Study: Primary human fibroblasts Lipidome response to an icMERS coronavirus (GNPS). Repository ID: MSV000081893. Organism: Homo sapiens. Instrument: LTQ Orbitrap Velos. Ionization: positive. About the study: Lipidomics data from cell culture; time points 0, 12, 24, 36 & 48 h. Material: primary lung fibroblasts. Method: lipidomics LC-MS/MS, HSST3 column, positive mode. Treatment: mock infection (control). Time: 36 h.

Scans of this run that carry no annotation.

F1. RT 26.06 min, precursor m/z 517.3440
strong (>30%): 251.0465
medium (5-30%): 377.1876 391.2031 517.3433

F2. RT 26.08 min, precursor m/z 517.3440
strong (>30%): 377.2480 391.2564
medium (5-30%): 251.0446 499.4867

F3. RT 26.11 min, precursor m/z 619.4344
strong (>30%): 506.5320 507.5114 561.3974 601.4683
medium (5-30%): 394.3698 395.2925 464.4642 489.5092 493.3211 533.5203 543.4896 545.4321 559.5536 602.3803

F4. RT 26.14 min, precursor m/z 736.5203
strong (>30%): 171.1071 227.1915 654.4954 718.8721 719.6221
medium (5-30%): 551.6606 701.2587
weak (<5%): 431.3940 676.5712 677.6160 678.6543

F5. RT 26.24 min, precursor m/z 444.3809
strong (>30%): 426.4174 427.3899
medium (5-30%): 313.2704 318.2821 324.3947 342.3412 384.4222 388.3451 399.3602 408.3736 409.3725
weak (<5%): 221.2148 286.1317 371.3259

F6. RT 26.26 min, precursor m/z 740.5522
strong (>30%): 171.0714 227.1767 723.6046
medium (5-30%): 309.2719 722.5785
weak (<5%): 227.9957 359.3404 680.6063 681.7275 682.6818 704.6862

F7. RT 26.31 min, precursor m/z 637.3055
strong (>30%): 525.1796 581.2416
medium (5-30%): 337.0234 393.0858 637.3033
weak (<5%): 469.1167

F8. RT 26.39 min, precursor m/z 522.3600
strong (>30%): 505.4152
medium (5-30%): 504.4405

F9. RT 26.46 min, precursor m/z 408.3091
strong (>30%): 221.1584 249.1498 250.1765 266.1685 362.3337 406.3291
medium (5-30%): 220.1656 222.1637 248.1904 267.1914 294.1995 334.3442 389.3754 390.3640

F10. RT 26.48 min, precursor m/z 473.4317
strong (>30%): 417.3278 455.3299 456.3250
medium (5-30%): 173.1920 244.1725 341.3173 347.2679 361.3573 399.2738 413.3360 415.3711 427.4901 437.4343 441.3226

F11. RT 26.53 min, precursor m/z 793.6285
strong (>30%): 608.7151 733.6798 735.6794 775.8198 776.7410
medium (5-30%): 547.3312 593.5061 606.6385 607.5826 663.5106 680.6149 749.7568 772.4753 774.6008

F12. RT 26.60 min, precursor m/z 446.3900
strong (>30%): 428.4627 430.1896
medium (5-30%): 244.2856 245.2237 297.2168 345.2482 346.3853 373.3420 390.3500 427.6557 429.3494
weak (<5%): 191.2184 410.4087 411.3387

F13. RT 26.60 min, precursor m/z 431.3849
strong (>30%): 98.9842 312.2975
medium (5-30%): 208.9529 210.9496 311.2943 361.0254
weak (<5%): 343.0151

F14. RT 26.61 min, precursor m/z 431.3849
strong (>30%): 244.1114 311.2876 312.3062 320.9150
medium (5-30%): 163.1244 173.0765 191.1722 209.0866 226.1959 228.1635 318.9197 343.0851 413.3167
weak (<5%): 198.2417

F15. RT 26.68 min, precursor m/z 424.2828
strong (>30%): 237.1640 266.1659
medium (5-30%): 265.1697 282.1686 310.1955 378.3248 405.4030 406.4391 422.3153
weak (<5%): 236.2033 407.3753

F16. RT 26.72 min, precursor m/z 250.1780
strong (>30%): 132.0622 133.1057 232.2200
medium (5-30%): 108.9671 118.1466 163.1677 180.1061 187.2020 190.2159 194.1074 207.2251 208.1886 222.2158 233.1622

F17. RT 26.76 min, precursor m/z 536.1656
strong (>30%): 149.0448 281.0511 299.0617 415.0364
medium (5-30%): 167.0554 221.0841 223.0634 239.0947 341.0176 344.9762 359.0284
weak (<5%): 225.0425 326.9657 503.1066

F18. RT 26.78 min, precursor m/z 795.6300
strong (>30%): 227.2000
medium (5-30%): 103.0389 133.0860 184.0729
weak (<5%): 185.1700 255.2310 517.9507 555.7775 675.2651 676.4848 709.7878

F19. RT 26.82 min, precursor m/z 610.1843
strong (>30%): 149.0448 221.0841 239.0947 285.0096 299.0617 355.0698
medium (5-30%): 167.0554 225.0428 266.9989 281.0512 344.9761 400.9845 415.0364 418.9953

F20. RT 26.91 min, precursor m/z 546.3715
strong (>30%): 528.5355 529.4428
medium (5-30%): 459.3637 486.4427 487.3454 488.5113 502.7857 510.5433 511.4912 514.4361 527.6846
weak (<5%): 434.4719 490.4189 501.4928

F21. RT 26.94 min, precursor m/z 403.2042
strong (>30%): 347.1725
medium (5-30%): 329.1051 385.3405
weak (<5%): 291.0473

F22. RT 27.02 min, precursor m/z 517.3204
strong (>30%): 251.0466 377.1877
medium (5-30%): 391.2034

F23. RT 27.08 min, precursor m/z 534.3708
strong (>30%): 517.4106
medium (5-30%): 516.4909

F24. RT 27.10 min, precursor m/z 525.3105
strong (>30%): 465.4422 469.1323 507.4943
medium (5-30%): 184.0373 295.3141 297.1828 393.4179 407.4594 451.5245 489.5678 493.2680 506.7843 508.4327
weak (<5%): 449.3226

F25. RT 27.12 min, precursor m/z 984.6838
strong (>30%): 227.1461 967.8666
medium (5-30%): 199.1632 331.2480 359.3414 459.3932 967.1270
weak (<5%): 255.2741 271.2725 287.2931 337.3882 487.4529 503.5473 531.5069

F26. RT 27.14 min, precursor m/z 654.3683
strong (>30%): 598.3777 637.4460
medium (5-30%): 582.3715 583.2693 594.5595 595.6199 596.5592 597.3672 599.4665 636.6083 645.4608
weak (<5%): 542.4858 578.5063 622.6712

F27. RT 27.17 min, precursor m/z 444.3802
strong (>30%): 318.2984 426.4067 427.3936 435.9569
medium (5-30%): 222.1962 282.1407 311.3835 325.3914 356.2015 371.1916 384.3367 386.2552 388.3765 409.3775

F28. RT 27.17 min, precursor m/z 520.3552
strong (>30%): 309.2785
medium (5-30%): 133.0860 236.1048 251.0464 252.0500 253.0516 254.0545 379.1928 380.1965
weak (<5%): 95.0854 109.1015 138.1274 393.2121 394.2151

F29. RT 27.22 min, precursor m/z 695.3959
strong (>30%): 102.1278
medium (5-30%): 353.1867 581.2778 637.3412
weak (<5%): 695.3908

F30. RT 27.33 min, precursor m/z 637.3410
strong (>30%): 353.1877 581.2877
medium (5-30%): 165.0311 241.0623 297.1251 393.0862 525.1630 525.2258 581.2115
weak (<5%): 337.0241

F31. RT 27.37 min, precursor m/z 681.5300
strong (>30%): 133.0858 177.1118 510.3686 594.4247
medium (5-30%): 97.1011 102.0674 117.0909 124.0804 131.0700 184.0730 185.0773 186.0774 376.2596 561.3065

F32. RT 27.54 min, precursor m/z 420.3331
strong (>30%): 95.0856 99.0440 109.1011 111.1171 121.1024 123.1166 135.0804 137.1323 176.1288 390.3356 402.3376 416.9210
medium (5-30%): 100.8979 327.0369

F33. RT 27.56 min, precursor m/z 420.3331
strong (>30%): 402.4633 403.3341
medium (5-30%): 285.2208 364.4256 401.4366
weak (<5%): 229.2054 347.3180 384.4069 388.3729

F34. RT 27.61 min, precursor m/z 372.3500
strong (>30%): 354.3705 355.3323 356.1183
medium (5-30%): 116.0291 283.3438 297.2725 336.3890
weak (<5%): 310.3589 337.3296

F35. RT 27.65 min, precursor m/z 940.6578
strong (>30%): 199.1357 227.1853 566.2704 923.7257
medium (5-30%): 331.3361 459.4462 531.4744 567.2711 584.3186 922.8308
weak (<5%): 228.1872 340.0771 487.3368 503.4792

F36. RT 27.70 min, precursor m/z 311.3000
strong (>30%): 293.2744
medium (5-30%): 109.1456 123.0639 125.0304 143.0421 149.1932 167.1596 191.2465 209.2191 235.2349 251.2268 279.2893 294.2218
weak (<5%): 269.3364

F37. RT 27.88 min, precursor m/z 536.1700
strong (>30%): 149.0448 281.0510 299.0616 415.0363
medium (5-30%): 167.0553 221.0841 223.0632 239.0947 341.0174 344.9760 359.0281 503.1070
weak (<5%): 297.0820

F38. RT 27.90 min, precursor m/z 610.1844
strong (>30%): 285.0095 355.0697
medium (5-30%): 149.0448 167.0553 221.0840 239.0946 281.0509 299.0616 344.9762 400.9845 415.0362 418.9950
weak (<5%): 266.9988

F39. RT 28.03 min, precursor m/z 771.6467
strong (>30%): 753.6674 771.6500
medium (5-30%): 627.1752 659.6493 671.5848 673.6405 686.6229 697.5287 711.7726 713.7075 735.8319 739.6592 754.6631 755.5353

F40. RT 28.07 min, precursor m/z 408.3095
strong (>30%): 221.1856 222.1583 249.1759 250.2448 266.1985 362.3692 389.4495 390.4121 391.3772
medium (5-30%): 136.0581 220.2199 273.2666 294.1919 305.3302

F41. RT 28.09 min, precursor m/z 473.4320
strong (>30%): 174.0923 417.1953 455.4594 456.3871
medium (5-30%): 237.2336 247.2666 342.3322 399.4073 413.4576 415.4603 438.4252 445.4914 454.7279 464.8355

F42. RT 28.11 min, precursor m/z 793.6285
strong (>30%): 608.7253 775.6190
medium (5-30%): 184.1056 388.0300 491.4771 492.4550 509.2444 606.7277 705.6750 719.6703 733.4945 735.6937 757.7734 776.6241

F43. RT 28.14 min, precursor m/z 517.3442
strong (>30%): 251.0466
medium (5-30%): 377.1877 391.2033 517.3434

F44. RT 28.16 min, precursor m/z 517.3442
strong (>30%): 377.2769 391.2631
medium (5-30%): 251.0904
weak (<5%): 391.9051 499.4924

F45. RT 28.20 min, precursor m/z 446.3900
strong (>30%): 429.4750 430.1466
medium (5-30%): 226.2073 245.2166 320.2614 370.4291 373.2826 386.2244 390.3247 411.2947 427.4860 428.4352
weak (<5%): 259.2302 312.3039

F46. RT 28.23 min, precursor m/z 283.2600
strong (>30%): 247.2395 265.2193
medium (5-30%): 199.2092 227.2646 248.2482 283.2622
weak (<5%): 111.1054 139.1449 177.1826 209.2101 213.2520 223.1923 225.1740 241.2677

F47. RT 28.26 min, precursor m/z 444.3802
strong (>30%): 300.3315 311.3325 426.3273 427.3380 429.1940
medium (5-30%): 165.0753 206.0474 283.1780 304.2311 312.0952 318.2186 384.9653 409.4547 413.4782

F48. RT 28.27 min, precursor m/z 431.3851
strong (>30%): 98.9843
medium (5-30%): 208.9530 210.9499 311.2951 312.2975 343.0156 361.0258 413.2685 431.3877
weak (<5%): 149.0446

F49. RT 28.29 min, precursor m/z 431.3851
strong (>30%): 228.2206 244.1249 320.9471 413.3828
medium (5-30%): 163.1698 173.1423 193.1812 209.1027 211.1347 227.2117 272.2361 312.3491 318.9698 343.0837

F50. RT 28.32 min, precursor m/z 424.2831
strong (>30%): 140.1199 237.1634 406.4489
medium (5-30%): 141.1424 265.1635 266.2154 282.1890 310.2786 368.4122 377.4622 378.3541 405.4980 407.4256

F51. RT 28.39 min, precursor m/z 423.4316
strong (>30%): 140.0828 405.3849
medium (5-30%): 349.3717 367.3296 377.4310 406.4698
weak (<5%): 311.1577 350.3107 363.3958

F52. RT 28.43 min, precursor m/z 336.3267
strong (>30%): 301.2936 318.2958 319.3097
medium (5-30%): 97.1033 166.2122 178.1249 180.2138 192.1100 194.1352 206.2289 210.1997 220.2446 222.2518 234.2690

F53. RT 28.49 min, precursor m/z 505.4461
strong (>30%): 393.3679
medium (5-30%): 281.2164 487.4664
weak (<5%): 351.3763 488.4720

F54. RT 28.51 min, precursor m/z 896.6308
strong (>30%): 171.1378 199.1690 227.2004 255.2316
weak (<5%): 99.0442 111.0441 207.9980

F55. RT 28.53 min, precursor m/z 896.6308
strong (>30%): 199.1495 227.1614 255.1885 879.7653
medium (5-30%): 331.2563 487.5573 531.4336 711.7266 809.6912 811.0405 811.7919 836.7471 837.6940 878.8427

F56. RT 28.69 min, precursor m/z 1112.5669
strong (>30%): 309.3711 1063.9677 1096.1385
medium (5-30%): 573.6455 754.2122 866.7229 869.6306 891.9612 944.6636 1013.8308 1027.6014 1054.8771 1056.6594 1089.0696

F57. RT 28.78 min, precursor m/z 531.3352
strong (>30%): 251.0465 391.2031 475.2599
medium (5-30%): 309.1608 377.1886 377.3011 405.2193 419.1976 441.2552 443.2338 446.3596
weak (<5%): 250.1768 401.1868 419.2989

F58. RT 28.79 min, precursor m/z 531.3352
strong (>30%): 391.2793 475.3430
medium (5-30%): 250.9492 377.3417 405.3164 446.4617 513.4905
weak (<5%): 419.3967 441.3729 457.4376 512.6211 514.5049

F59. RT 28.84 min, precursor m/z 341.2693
strong (>30%): 267.3236 323.3495
medium (5-30%): 229.2073 281.3442 324.2500
weak (<5%): 209.0262 211.0975 253.2763 271.2530 282.3235 295.3422 325.1198

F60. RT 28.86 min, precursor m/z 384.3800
strong (>30%): 366.4422
medium (5-30%): 356.4413 367.3394
weak (<5%): 355.4383

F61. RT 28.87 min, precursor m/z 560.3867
strong (>30%): 417.2211 473.2853
medium (5-30%): 95.0857 106.8757 109.1005 120.1469 138.9711 205.0748 268.2809 293.1346 448.4136 501.8225 517.9573 548.8893

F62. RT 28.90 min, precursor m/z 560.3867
strong (>30%): 473.3294 541.5366 542.4625 543.4008
medium (5-30%): 421.4004 448.5182 459.4556 497.3993 500.5737 502.5087 516.5085 525.5053 544.3236 551.3771

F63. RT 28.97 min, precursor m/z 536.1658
strong (>30%): 149.0448 281.0510 299.0616 344.9760
medium (5-30%): 167.0553 221.0840 223.0632 225.0427 239.0946 326.9656 341.0174 359.0283 415.0362
weak (<5%): 147.0655

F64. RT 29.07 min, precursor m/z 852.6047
strong (>30%): 199.1311 227.2019 835.7220
medium (5-30%): 255.3167 765.7826 835.0793
weak (<5%): 459.4025 487.3205

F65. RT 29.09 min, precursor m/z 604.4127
strong (>30%): 132.0619 227.1717 228.2786 492.5163 586.6639 587.4852
medium (5-30%): 377.2351 519.3148 525.2071 541.8556 544.6067 546.4998 569.5106 585.7296

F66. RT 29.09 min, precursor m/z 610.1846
strong (>30%): 149.0448 221.0839 285.0095 299.0615 307.1887 355.0696
medium (5-30%): 167.0552 239.0946 266.9988 281.0510 306.1811 344.9760 400.9844 418.9950

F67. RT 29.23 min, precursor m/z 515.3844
strong (>30%): 459.2362 497.4663 498.3676
medium (5-30%): 325.3129 329.3389 359.4378 383.3413 389.2820 455.4169 457.4033 459.9239 471.4158 473.4672 506.5229

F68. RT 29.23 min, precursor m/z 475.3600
strong (>30%): 306.0966 307.0989 362.1594 363.1619 419.2248
medium (5-30%): 195.1377 264.0498 265.0527 305.0935 321.1156 361.1564 365.1784 417.3694 418.2213

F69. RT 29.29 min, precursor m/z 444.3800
strong (>30%): 426.3365 427.3394
medium (5-30%): 300.3259 311.2946 317.2234 318.2253 426.4290

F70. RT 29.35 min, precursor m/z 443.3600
strong (>30%): 425.4034 426.4109
medium (5-30%): 223.1176 317.2069 324.3562 383.4077 385.4023 387.2992 427.3699
weak (<5%): 205.1858 300.3443 355.1871 408.3676 415.4634

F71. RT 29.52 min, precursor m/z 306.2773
strong (>30%): 288.3324 289.2164
medium (5-30%): 137.0921 193.1236 204.2443 207.1736 218.1194 221.2770 222.2742 225.2107 246.2866 250.2484 264.1586 274.2184

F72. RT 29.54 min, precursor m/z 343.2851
strong (>30%): 283.3184 301.3291 325.3292
medium (5-30%): 109.1009 149.0597 183.0627 255.1185 299.3134 324.3615 326.9829

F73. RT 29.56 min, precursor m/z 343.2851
strong (>30%): 231.1369 325.3147
medium (5-30%): 118.9816 240.2867 243.0484 255.1306 259.2226 287.3242 297.2596 307.2899
weak (<5%): 101.0255 298.3410 315.3762 326.2864

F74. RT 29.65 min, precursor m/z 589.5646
strong (>30%): 306.3610 311.3438 353.1273 502.4780 531.4827 571.6093
medium (5-30%): 149.0276 205.1749 447.2869 458.4911 459.3600 477.4896 529.5507 572.5457

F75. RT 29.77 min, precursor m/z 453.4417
strong (>30%): 95.0858 123.1168 191.1067 210.1849 227.2108 435.4314 436.4154
medium (5-30%): 109.1011 111.1172 138.1276 149.0599 226.1785 327.0770 435.3180

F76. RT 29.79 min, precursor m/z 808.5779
strong (>30%): 199.1688 227.2001
medium (5-30%): 184.0730

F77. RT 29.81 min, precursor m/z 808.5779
strong (>30%): 199.1242 227.1731 791.6562
medium (5-30%): 184.0671 459.4214 487.4905 623.7632 749.7183 790.7404
weak (<5%): 255.2391 721.6780

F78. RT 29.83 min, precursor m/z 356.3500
strong (>30%): 296.3558 338.3842
medium (5-30%): 87.1117 297.2537 339.2851
weak (<5%): 310.3290 326.3728 327.3343

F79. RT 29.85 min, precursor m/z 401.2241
strong (>30%): 401.2236
medium (5-30%): 311.2943 340.3573 345.1612
weak (<5%): 289.0980 312.2976 314.3416 383.3312

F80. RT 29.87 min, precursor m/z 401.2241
strong (>30%): 345.2286 383.3710
medium (5-30%): 311.3643 312.3811 346.2958 382.4676 384.3929
weak (<5%): 355.2379

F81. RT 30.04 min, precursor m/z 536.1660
strong (>30%): 149.0448 281.0510 299.0616 415.0363
medium (5-30%): 167.0554 221.0840 223.0633 239.0947 326.9652 341.0176 344.9761 359.0284
weak (<5%): 225.0426

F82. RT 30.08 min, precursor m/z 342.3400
strong (>30%): 324.3688
medium (5-30%): 229.2248 282.2902 325.2931
weak (<5%): 171.0207

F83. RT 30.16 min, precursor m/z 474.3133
strong (>30%): 418.3250 457.3962
medium (5-30%): 325.3364 362.2372 417.4540

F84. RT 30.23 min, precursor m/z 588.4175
strong (>30%): 132.1009 570.5340 571.4907
medium (5-30%): 402.4788 457.3544 460.4137 503.4708 525.1158 528.5305 530.5852 546.4709 552.6545 553.4982 556.5728

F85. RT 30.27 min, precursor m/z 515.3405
strong (>30%): 441.2551 459.2652
medium (5-30%): 403.2033
weak (<5%): 347.1407

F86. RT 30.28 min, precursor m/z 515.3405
strong (>30%): 459.3026
medium (5-30%): 441.2769 497.4263
weak (<5%): 498.4181

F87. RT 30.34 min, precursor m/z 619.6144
strong (>30%): 310.3682
medium (5-30%): 507.6160 559.5983 601.5518
weak (<5%): 602.5638

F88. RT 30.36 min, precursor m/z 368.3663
strong (>30%): 340.3374 350.3086
medium (5-30%): 319.3372
weak (<5%): 301.3423 337.3839 351.3102

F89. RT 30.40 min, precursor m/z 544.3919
strong (>30%): 383.3696 401.2992 457.3345 488.3777 509.4946 526.0228 526.7673 527.4579
medium (5-30%): 227.2281 358.4428 471.7224 484.3973 486.5514 508.4133

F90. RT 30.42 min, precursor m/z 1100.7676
strong (>30%): 227.1545 1083.7577
medium (5-30%): 271.2093 359.2861 531.4188 857.8379
weak (<5%): 487.4257 601.5320 619.4950 663.3589

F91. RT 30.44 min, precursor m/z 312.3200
strong (>30%): 276.3239 277.3310 295.3550
medium (5-30%): 293.7256
weak (<5%): 241.2692
